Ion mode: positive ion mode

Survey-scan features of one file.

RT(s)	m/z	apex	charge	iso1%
945	644.569	4.7e1	-	-
945	243.881	4.7e1	-	-
945	607.557	4.1e1	-	-
945	547.458	2.1e1	-	-
945	699.607	1.8e1	-	-
946	660.592	4.6e1	-	-
946	617.534	4.1e1	-	-
946	542.528	3.5e1	-	-
946	672.578	3.1e1	-	-
946	572.479	3.0e1	-	-
946	702.633	2.9e1	-	-
946	663.615	2.6e1	-	-
946	684.610	2.3e1	-	-
946	284.895	2.1e1	-	-
946	614.535	4.4e1	-	-
946	529.338	4.3e1	-	-
946	689.611	2.7e1	-	-
946	767.399	2.3e1	-	-
946	730.664	2.1e1	-	-
947	354.179	5.7e1	-	-
947	623.584	3.9e1	-	-
947	619.555	3.9e1	-	-
947	686.602	3.8e1	-	-
947	628.540	3.7e1	-	-
947	498.483	3.0e1	-	-
947	356.174	2.8e1	-	-
947	513.490	2.4e1	-	-
947	799.478	2.1e1	-	-
947	245.877	2.0e1	-	-
947	544.449	1.8e1	-	-
947	596.568	6.2e1	-	-
947	548.485	6.0e1	-	-
947	496.456	4.3e1	-	-
947	406.312	3.7e1	-	-
947	482.448	2.9e1	-	-
947	607.385	2.5e1	-	-
947	506.432	2.4e1	-	-
948	602.521	5.9e1	1	57
948	609.567	5.3e1	-	-
948	678.633	4.5e1	-	-
948	939.513	3.8e1	-	-
948	718.676	2.3e1	-	-
948	182.183	1.6e1	-	-
948	662.607	5.8e1	-	-
948	676.617	5.4e1	-	-
948	548.474	5.4e1	-	-
949	590.526	7.6e1	-	-
949	574.490	5.1e1	-	-
949	630.554	5.0e1	-	-
949	605.534	4.8e1	-	-
949	560.483	4.6e1	-	-
949	579.523	4.2e1	-	-
949	514.498	1.8e1	-	-
949	683.576	1.6e1	-	-
949	524.487	6.5e1	-	-
949	660.583	5.3e1	-	-
949	510.465	5.0e1	-	-
949	658.580	4.9e1	-	-
949	581.543	4.2e1	-	-
949	670.577	3.6e1	-	-
949	569.548	3.1e1	-	-
949	687.603	2.8e1	-	-
949	508.242	2.5e1	-	-
949	732.677	2.3e1	-	-
950	634.582	7.2e1	-	-
950	511.482	2.2e1	-	-
950	504.427	2.0e1	-	-
950	719.661	1.7e1	-	-
950	492.430	1.7e1	-	-
950	604.545	7.0e1	-	-
950	582.553	6.7e1	-	-
950	616.533	6.1e1	-	-
950	588.505	5.9e1	-	-
950	650.607	5.7e1	-	-
950	614.524	4.3e1	-	-
950	556.533	4.1e1	-	-
950	145.956	2.6e1	-	-
950	927.170	2.2e1	-	-
951	624.590	6.1e1	-	-
951	642.550	4.4e1	1	63
951	688.616	3.9e1	-	-
951	686.615	3.5e1	-	-
951	186.984	3.1e1	-	-
951	700.621	2.9e1	-	-
951	427.272	2.5e1	-	-
951	102.132	2.0e1	-	-
951	556.453	1.4e1	-	-
951	646.590	5.7e1	-	-
951	565.508	4.4e1	-	-
951	595.553	4.3e1	-	-
951	555.535	3.8e1	-	-
951	666.633	3.7e1	-	-
951	223.985	2.5e1	-	-
951	691.625	1.9e1	-	-
952	590.518	8.1e1	-	-
952	538.502	8.0e1	-	-
952	554.524	7.8e1	-	-
952	628.532	4.4e1	-	-
952	482.441	2.4e1	-	-
952	568.409	1.7e1	-	-
